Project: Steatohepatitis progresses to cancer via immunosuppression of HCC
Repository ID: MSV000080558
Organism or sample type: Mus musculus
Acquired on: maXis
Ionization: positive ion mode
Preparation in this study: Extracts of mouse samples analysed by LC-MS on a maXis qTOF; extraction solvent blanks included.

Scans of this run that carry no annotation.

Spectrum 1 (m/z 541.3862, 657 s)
541.3848 999
539.3731 411
189.1232 77
538.3871 63
415.3392 56
290.1844 49
175.1069 35
317.2009 35
219.1389 35
219.1017 33
180.0797 32
318.2149 31
86.1001 30
319.2200 29

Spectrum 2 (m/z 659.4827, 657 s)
659.4858 999
657.4756 412
656.4614 88
639.4667 81
641.4786 78
184.0741 67
327.0772 62
117.0926 53
656.5274 52
656.3905 51
513.3409 49
623.4628 49
378.2772 44
221.1518 41

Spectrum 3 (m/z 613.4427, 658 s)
613.4417 999
611.4258 257
471.3388 70
610.3908 46
197.0773 45
593.3947 45
149.1330 39
279.1573 38
289.1845 37
599.4648 36
611.4883 36
595.4382 35
116.0685 33
185.1305 32

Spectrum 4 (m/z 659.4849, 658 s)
659.4865 999
657.4659 352
623.4705 143
641.4775 131
656.4521 128
640.4576 79
639.4523 65
642.4890 62
551.3260 59
101.0704 55
524.4800 54
189.1637 50
339.2791 50
495.2661 47

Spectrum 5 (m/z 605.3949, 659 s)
605.3962 999
603.4181 144
602.4128 78
603.4877 45
585.4965 35
409.3250 34
279.2383 32
587.3784 29
602.4738 27
175.1443 26
148.0032 25
184.0721 25
489.4113 24
585.4147 22

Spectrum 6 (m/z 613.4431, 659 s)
613.4435 999
611.4197 291
116.0694 77
610.4243 76
197.0788 69
101.0693 66
611.3293 59
324.2647 56
471.3420 54
123.0801 53
596.4455 53
263.1645 46
555.3885 46
235.1295 44

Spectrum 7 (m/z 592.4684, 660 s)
589.4411 999
592.4616 930
590.4489 688
184.0747 614
104.1067 290
316.2016 165
301.1542 138
446.3270 131
303.1641 124
101.0685 122
302.1577 115
305.2477 100
125.0006 96
278.1663 89

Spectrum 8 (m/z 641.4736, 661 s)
641.4758 999
639.4471 301
638.4469 130
487.3174 54
211.1507 53
191.1844 48
261.1580 46
362.2346 46
639.5527 46
303.2252 44
263.1757 43
346.2481 41
432.1902 39
567.4161 38

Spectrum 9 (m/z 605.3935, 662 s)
605.3953 999
603.4180 92
602.4108 71
603.4888 40
602.5073 32
310.1288 19
467.4109 19
425.3104 18
264.2224 16
584.4830 15
109.1016 14
184.0739 13
475.3271 13
522.2427 13

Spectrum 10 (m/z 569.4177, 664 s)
569.4183 999
567.3849 674
566.4537 434
567.4638 322
104.1060 225
184.0734 146
441.3546 112
427.3454 83
549.4590 68
288.1731 62
318.2146 55
411.3268 53
566.5403 52
189.1216 50

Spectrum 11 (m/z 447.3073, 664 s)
447.3034 999
427.3547 543
428.3643 537
165.0900 459
445.3282 202
205.1204 197
164.0839 129
429.3726 110
155.0104 58
217.1245 54
375.2581 54
177.0895 53
307.2584 49
109.1034 47

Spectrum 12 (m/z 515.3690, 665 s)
515.3711 999
513.3530 258
324.2726 79
498.4034 50
512.3607 37
326.2693 33
499.3744 30
138.0288 27
513.2810 27
120.0799 26
219.1388 26
183.0426 25
132.0981 24
165.0814 24

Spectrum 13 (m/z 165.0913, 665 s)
165.0902 999
120.0812 175
110.0295 104
121.0652 89
125.0855 89
137.1000 86
150.0583 78
121.0960 71
83.0588 63

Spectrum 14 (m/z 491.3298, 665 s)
491.3298 999
298.2562 566
489.3578 115
240.2666 110
166.0852 78
206.0574 74
120.0801 72
388.3246 60
488.3617 51
299.2588 50
475.3697 49
389.3229 47
281.2360 45
174.0924 34

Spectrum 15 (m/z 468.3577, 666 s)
468.3568 999
465.3696 234
466.3808 195
160.1338 156
341.3083 140
342.3081 119
266.2845 117
466.5380 117
326.2900 112
224.9972 99
324.2728 99
371.1717 96
466.3438 87
201.0531 82

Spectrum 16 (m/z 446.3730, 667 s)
428.3651 999
165.0903 711
427.3571 468
164.0818 298
429.3712 267
446.3762 250
166.0933 118
444.3369 81
109.0994 64
149.1315 60
191.1115 60
203.1079 57
272.2425 51
160.0806 49

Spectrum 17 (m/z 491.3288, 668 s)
491.3304 999
298.2572 511
240.2705 166
489.3556 147
299.2589 115
166.0857 101
120.0816 85
97.1016 67
489.3105 63
206.0614 57
388.3156 56
300.2697 40
342.3186 35
474.3012 35

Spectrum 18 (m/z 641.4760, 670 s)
641.4713 999
639.4563 105
466.2594 40
638.5056 39
638.4556 39
110.0717 38
245.1053 35
625.4994 35
194.1286 34
364.2545 34
196.8954 29
121.1036 28
347.2641 28
363.2174 28

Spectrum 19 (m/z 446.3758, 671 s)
428.3668 999
165.0907 796
427.3548 351
164.0831 304
446.3751 301
429.3686 233
205.1245 92
444.3246 71
166.0952 65
231.1350 59
428.3141 58
189.1301 57
155.0088 54
217.1556 50

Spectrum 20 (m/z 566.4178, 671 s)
566.4257 999
425.3972 361
104.1084 256
426.3993 240
564.4323 233
184.0729 231
564.4561 176
563.4790 158
121.1025 153
563.4187 151
175.1160 130
548.5505 128
137.1345 126
331.2582 123

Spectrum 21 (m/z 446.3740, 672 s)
428.3638 999
165.0904 724
427.3578 403
446.3719 207
429.3667 198
164.0845 116
191.1060 85
166.0938 82
177.0915 64
430.3683 64
205.1201 59
155.0103 43
206.1251 42
149.0974 41

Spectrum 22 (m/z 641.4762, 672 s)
641.4742 999
639.4601 92
639.5270 86
638.4613 70
626.4896 45
95.0872 41
541.3827 41
639.3787 40
621.4985 36
99.1161 35
331.2539 33
469.0884 33
188.1480 32
191.1510 32

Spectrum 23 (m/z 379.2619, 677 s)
379.2630 999
377.2746 207
337.3044 92
119.0785 66
307.2352 66
277.1623 63
97.0635 51
217.1898 49
291.1284 49
151.1492 47
217.1026 47
317.3120 47
264.1473 45
279.1709 45

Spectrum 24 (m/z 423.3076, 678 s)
423.3089 999
421.3296 112
377.2242 93
395.2298 60
203.1775 52
119.0845 43
177.0036 40
183.0433 40
189.0112 40
177.1574 37
412.8338 37
160.9816 35
291.2395 33
95.0821 32

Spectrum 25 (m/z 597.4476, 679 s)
597.4492 999
595.4384 197
184.0726 81
594.3900 60
316.2007 55
104.1059 48
581.4500 47
594.4781 47
318.2171 45
577.4724 45
595.3760 39
559.4813 39
151.0752 35
101.0700 32

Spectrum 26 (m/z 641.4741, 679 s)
641.4728 999
639.4656 201
118.0820 65
147.0732 65
639.5313 62
347.2610 55
419.3481 55
638.4374 55
391.3250 45
638.5375 45
367.2819 44
318.2117 43
472.3270 43
163.1597 42

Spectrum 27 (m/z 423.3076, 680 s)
423.3093 999
86.0945 247
421.3318 204
81.0676 139
119.0865 124
135.1228 99
160.1314 99
177.1602 96
121.1020 94
359.2895 92
219.1742 88
283.2051 85
198.0815 81
111.1200 76

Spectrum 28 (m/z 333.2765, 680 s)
333.2740 999
239.2314 166
143.0848 126
119.0876 109
314.2737 109
315.1823 105
207.1108 100
254.9687 100
175.8805 92
238.0490 92
317.2785 87
209.1485 83
240.2415 83
291.1882 79

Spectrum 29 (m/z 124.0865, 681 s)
124.0869 999
124.0393 600
123.0907 124

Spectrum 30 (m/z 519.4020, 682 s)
517.3451 999
519.4008 342
389.3423 191
501.3889 170
324.2746 146
517.2943 140
120.0795 106
279.2360 104
325.2759 92
405.3007 86
504.4166 78
161.1346 76
95.0823 73
414.3338 70

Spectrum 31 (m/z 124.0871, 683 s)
124.0873 999
124.0390 234
123.0930 70
124.0659 31
123.0530 27

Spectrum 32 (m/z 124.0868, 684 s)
124.0860 999
124.0380 204
123.0903 150
123.9650 37

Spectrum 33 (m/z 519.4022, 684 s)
517.3446 999
519.3987 435
324.2715 405
389.3398 203
325.2782 198
501.3879 193
120.0797 159
215.1797 159
266.2864 134
147.1151 115
189.1676 113
516.3671 111
83.0844 110
166.0910 103

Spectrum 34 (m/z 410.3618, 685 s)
410.3588 999
146.1152 622
83.0838 313
336.3249 245
95.0847 228
109.0991 203
387.2324 174
147.1224 163
157.0174 156
370.2117 153
385.2169 153
195.0660 149
265.2565 149
97.1024 124

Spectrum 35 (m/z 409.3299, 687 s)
409.3282 999
146.1171 749
364.3249 257
367.2144 193
336.3289 164
385.2220 157
149.1323 147
97.0970 133
183.0646 112
217.0378 112
407.3483 107
189.1729 100
155.9909 95
389.3441 93

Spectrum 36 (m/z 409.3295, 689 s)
409.3261 999
146.1167 337
367.2135 297
123.1208 257
385.2305 214
146.0923 163
407.3601 156
389.3388 148
129.0940 145
117.0627 123
142.0216 119
137.1347 116
187.0780 116
199.0215 109

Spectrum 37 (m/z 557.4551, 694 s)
557.4520 999
555.4301 150
149.0961 103
555.3761 96
291.2305 93
264.2695 85
133.1060 84
303.2293 75
203.1801 73
333.2741 70
313.2482 69
319.2796 69
541.4062 69
121.1063 63

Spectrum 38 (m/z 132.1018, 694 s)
86.0961 999
132.1037 699
97.0058 162

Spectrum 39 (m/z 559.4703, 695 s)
559.4664 999
557.4585 605
557.3834 355
557.4183 252
541.4645 150
95.0833 117
319.2667 91
543.4843 67
231.2112 66
217.1990 65
556.4407 64
119.0862 61
556.4082 61
223.1711 59

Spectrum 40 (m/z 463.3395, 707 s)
463.3392 999
445.3689 107
319.3028 80
461.3677 65
307.2631 61
183.1661 57
442.3830 54
149.0657 51
165.1645 51
139.0683 50
348.2987 45
405.2554 45
193.0878 44
125.0566 43

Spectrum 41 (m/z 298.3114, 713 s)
298.3131 999
125.1302 86
181.1586 83
233.2089 63
95.0838 60
177.1627 60
267.0075 50
251.1923 45
179.9139 40

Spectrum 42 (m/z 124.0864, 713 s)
124.0870 999
124.0380 268
123.0882 103
124.0647 34
123.9570 31

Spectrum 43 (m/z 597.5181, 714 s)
597.5197 999
115.0873 347
355.2938 109
337.2907 102
133.1015 79
595.4273 74
149.1353 67
506.3405 59
371.2953 58
142.9405 55
373.2952 55
221.2251 52
351.3055 52
252.2023 49

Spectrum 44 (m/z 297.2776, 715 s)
251.2363 999
297.2808 999
149.1325 729
121.1038 587
257.2472 523
261.1470 491
83.0855 444
264.0609 444
295.2844 444
210.2314 428
163.1469 396
165.1639 396
81.0711 380
135.1155 365

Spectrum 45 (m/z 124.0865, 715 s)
124.0863 999
124.0353 124
123.0802 29
123.5897 29
124.4324 19
124.4053 16
123.7130 13

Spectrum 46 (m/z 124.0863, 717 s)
124.0864 999
107.0564 37

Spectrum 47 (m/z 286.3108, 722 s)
286.3122 999
284.2930 182
230.8689 66
284.3319 61
266.2790 59
256.1405 54
257.2496 49
264.3054 29

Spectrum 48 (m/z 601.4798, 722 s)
599.4637 999
601.4778 711
598.5266 150
585.4888 130
598.4473 106
163.1501 96
583.4749 88
489.3920 87
389.3401 71
417.3733 64
586.4892 56
277.2186 55
587.4977 53
337.2875 50

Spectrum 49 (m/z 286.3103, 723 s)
286.3077 999
172.0758 159
103.0461 129
284.2979 124
240.2379 120
113.0653 116
84.0781 90
85.1017 77
260.1313 77

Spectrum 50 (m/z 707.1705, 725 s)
707.1664 999
184.0728 295
371.0941 132
223.0669 118
372.1028 108
704.5091 107
225.0387 97
373.0928 88
705.5243 85
703.5301 81
704.5711 76
285.0121 68
301.0618 58
268.9989 55

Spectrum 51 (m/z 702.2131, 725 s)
184.0732 999
223.0639 482
371.1021 455
355.0685 387
299.0617 358
359.0277 231
445.1200 231
429.0824 184
700.5125 173
699.4694 151
699.5067 141
373.1008 132
264.2688 130
225.0418 109

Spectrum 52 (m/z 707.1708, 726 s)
707.1710 999
705.5085 111
223.0643 105
703.5079 96
372.1022 88
184.0766 75
373.1001 72
355.0735 66
358.0799 62
301.0461 51
704.5699 50
704.5239 49
225.0626 46
356.0671 42

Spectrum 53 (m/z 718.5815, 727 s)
184.0735 999
556.5300 479
538.5115 151
557.5354 129
716.5475 100
715.5073 87
716.5166 79
306.2838 76
282.2860 75
307.2721 65
539.5209 61
300.2848 60
87.0421 50
540.5240 48

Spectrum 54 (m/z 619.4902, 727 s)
617.4764 999
619.4976 897
604.4722 653
616.4725 606
617.4292 414
616.4293 350
321.2448 290
601.4914 290
590.4418 260
603.5073 235
163.1111 222
171.0988 213
107.0862 209
501.4015 192

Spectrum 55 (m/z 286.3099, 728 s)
257.2486 999
286.3065 512
275.2599 395
258.2506 169
239.2402 122
97.1062 97
284.2962 57
145.1223 55
251.9174 50
89.0582 45
101.0569 45
173.1600 42
276.2556 42
149.1329 40

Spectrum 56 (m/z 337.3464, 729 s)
337.3484 999
95.0842 213
85.0995 84
234.0566 71
275.2455 64
125.0086 62
279.2409 62
317.2913 58
97.1033 54
277.2882 54
131.0819 53
185.1512 53
271.2336 53
109.1003 51

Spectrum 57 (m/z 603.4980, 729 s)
601.4813 999
603.4914 673
277.2153 479
585.4843 350
600.4765 235
586.4882 227
503.4163 196
417.3664 183
135.1146 181
419.3862 164
95.0865 147
391.3467 147
131.0850 134
303.2371 132

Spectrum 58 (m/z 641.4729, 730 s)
641.4702 999
639.4486 147
151.1140 87
639.4042 86
639.5208 81
189.0073 73
345.2753 66
346.2621 61
497.4476 60
638.4579 59
363.1550 57
361.2443 50
365.2935 50
623.4907 50

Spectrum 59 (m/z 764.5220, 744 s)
623.4959 999
764.5281 562
184.0728 518
624.5082 475
337.2741 281
625.4941 167
761.5311 161
762.5001 116
762.5423 116
761.5951 107
622.5076 105
621.4821 100
761.4884 98
546.6694 87

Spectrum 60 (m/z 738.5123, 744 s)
597.4944 999
738.5020 703
598.4927 651
184.0730 385
572.5213 232
306.2872 195
555.4987 176
574.5367 176
237.2199 168
311.2539 157
337.2787 131
462.2637 131
79.0523 123
598.3239 123

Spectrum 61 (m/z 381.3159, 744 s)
381.3131 999
185.1315 180
299.2166 142
245.2249 132
363.2953 111
242.1682 108
89.0609 90
161.0963 90
197.1362 87
224.1557 87
379.2763 83
149.1361 80
173.0979 80
173.1304 80

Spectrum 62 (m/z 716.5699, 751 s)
264.2699 999
184.0727 379
698.5530 370
252.2684 290
282.2808 184
265.2738 181
536.4980 181
518.4882 173
519.4946 138
714.5191 134
699.5606 125
573.4838 101
272.2560 79
574.4982 73

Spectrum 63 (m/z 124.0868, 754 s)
124.0866 999
109.0685 45
114.9443 25

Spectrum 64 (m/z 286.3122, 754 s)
286.3127 999
89.0595 64
173.9608 64
116.9733 50
187.1228 50
185.1346 45
231.8829 45
245.8746 35

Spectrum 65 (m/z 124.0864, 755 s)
124.0864 999
108.0459 20

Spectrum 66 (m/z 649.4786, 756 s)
649.4750 999
509.4598 413
510.4545 218
647.5028 176
647.4783 163
646.5126 147
346.2477 86
238.9424 83
647.4379 83
254.9646 60
646.4061 60
146.1039 53
355.2314 53
509.3942 53

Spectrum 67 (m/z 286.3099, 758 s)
286.3101 999
277.2806 70
99.1178 65
212.8761 50

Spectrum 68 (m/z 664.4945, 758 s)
523.4716 999
524.4750 300
664.4855 187
661.4832 79
268.2640 59
123.1144 50
525.4760 46

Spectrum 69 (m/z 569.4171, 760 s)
569.4152 999
566.5452 74
300.2963 65
191.1035 52
566.4976 52
567.4506 52
235.1245 49
567.5624 49
566.4249 46
106.0598 44
262.1513 42
279.2203 42
198.0918 41
417.2896 41

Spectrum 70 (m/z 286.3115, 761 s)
263.8880 999
275.2617 913
262.8992 856
261.8923 713
268.1765 685
268.2875 685
284.2495 571
256.8768 542
279.8971 542
166.0943 514

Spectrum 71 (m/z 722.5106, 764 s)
184.0738 999
359.2567 957
722.5203 847
360.2642 314
364.2607 270
585.4905 204
719.5714 202
542.4888 159
581.4944 146
720.5429 121
720.4861 120
362.2386 95
666.4904 95
543.4951 93

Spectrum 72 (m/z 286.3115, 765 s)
286.3141 999
233.8958 118
256.8846 113
169.1006 84
261.8951 76
229.1362 71
251.8989 71

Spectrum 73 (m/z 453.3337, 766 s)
453.3318 999
187.0360 812
205.0439 80
237.1089 65
427.5120 65
189.0516 61
451.3700 61
183.0376 59
247.1163 56
451.2319 54
137.0074 47
281.2326 44
407.2464 44
451.5090 42

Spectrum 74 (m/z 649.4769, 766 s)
649.4760 999
509.4548 455
647.4850 273
647.4290 213
510.4625 200
646.5291 181
646.5100 168
309.2105 117
631.4886 103
646.4542 90
233.1835 83
184.1454 74
226.8791 74
445.3990 73

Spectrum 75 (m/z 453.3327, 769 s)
453.3356 999
187.0357 759
205.1989 39
140.1149 38
188.0342 32

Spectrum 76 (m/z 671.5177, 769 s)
671.5181 999
669.5038 409
263.1639 104
668.4927 96
364.2633 46
669.6285 39
346.2369 36
362.2371 29
263.9069 28
347.2556 28
289.1750 27
278.2196 26
207.1009 25
610.2072 25

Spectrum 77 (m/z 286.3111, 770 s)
286.3120 999
238.8834 148
178.0199 114
244.8889 102
269.9210 93
279.9023 85
251.9160 80
185.8860 72
243.8759 72
261.8951 59
222.8597 55

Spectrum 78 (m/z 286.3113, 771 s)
286.3113 999
243.8792 86
261.8875 86
257.2676 47
268.0462 47
269.0147 47

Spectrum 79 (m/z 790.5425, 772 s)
649.5196 999
790.5392 715
650.5232 567
184.0733 366
787.5047 200
651.5333 132
645.4849 111
339.2928 99
786.4922 96
788.5739 89
385.2749 86
788.5196 81
119.0855 69
159.1150 69

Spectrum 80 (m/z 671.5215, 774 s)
671.5218 999
669.5059 492
668.5090 57
249.1483 42
535.4801 36
654.2535 34
508.6142 30
669.4272 30
387.3411 29
416.3151 29
161.1184 28
602.5475 27
307.1788 26
321.1968 26

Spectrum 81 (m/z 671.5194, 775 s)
671.5218 999
669.5076 428
347.2590 92
457.3672 55
668.4899 55
364.2574 53
207.1347 51
123.0858 43
223.1293 41
90.0571 40
601.2488 40
263.1608 38
337.2587 37
316.2243 35

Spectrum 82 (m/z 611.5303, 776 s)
611.5365 999
115.0842 293
351.3021 277
97.0789 148
387.3183 148
129.0702 145
609.4756 132
337.2885 122
307.1606 119
501.4771 119
352.2753 115
592.4877 115
291.2354 112
257.1961 99

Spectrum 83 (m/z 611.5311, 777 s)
611.5343 999
264.2676 919
369.3051 529
115.0838 339
609.4686 296
501.4496 284
593.5266 212
358.3424 174
282.2795 169
592.5008 148
331.3041 144
366.3209 123
383.3187 123
257.1756 119

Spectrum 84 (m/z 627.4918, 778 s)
625.4792 999
627.4916 403
625.5539 283
383.3263 82
365.3203 73
115.0849 65
611.4990 52
366.3064 51

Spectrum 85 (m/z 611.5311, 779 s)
264.2695 999
611.5342 974
592.5034 490
593.5030 364
282.2802 287
265.2704 216
115.0900 204
501.4633 148
187.1473 145
370.3119 145
590.5214 136
283.2862 126
116.0771 117
264.2112 111

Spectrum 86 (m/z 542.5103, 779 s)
542.5107 999
524.5045 719
270.2811 453
250.2543 438
522.4766 247
523.4826 222
264.2696 155
506.5013 133
251.2545 108
298.2336 108
504.4652 98
238.2593 94
271.2829 88
525.5223 88

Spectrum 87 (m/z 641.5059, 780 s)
641.5077 999
294.2423 899
344.2248 701
237.2196 467
399.2939 444
623.4942 444
381.2803 356
624.4983 345
639.4926 315
345.2285 257
528.4802 234
400.2744 216
639.5377 205
312.1943 199

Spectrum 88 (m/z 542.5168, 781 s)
542.5159 999
250.2526 567
522.4849 456
264.2673 222
524.5091 202
504.4869 180
540.5065 155
523.4944 136
270.2893 133
286.2752 118
523.4567 113
240.2652 104
238.2553 94
238.0750 81

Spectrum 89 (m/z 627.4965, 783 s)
625.4770 999
627.4929 782
625.5537 603
115.0877 203
365.3184 169
366.3026 60
383.3270 60
609.4921 60
165.9769 59

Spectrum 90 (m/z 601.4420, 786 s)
601.4444 999
599.4611 382
598.4443 79
585.4933 58
265.1729 44
580.5403 42
598.5518 42
297.2480 41
485.5915 41
163.1518 40
539.3898 39
125.0941 38
278.2148 38
220.2183 37

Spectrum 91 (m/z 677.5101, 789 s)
677.5071 999
675.4953 109
674.5126 85
659.5084 66
135.0791 63
435.2798 60
355.2737 59
348.2554 55
635.5082 51
572.4531 49
184.0756 48
674.5570 45
427.1905 42
593.3162 40
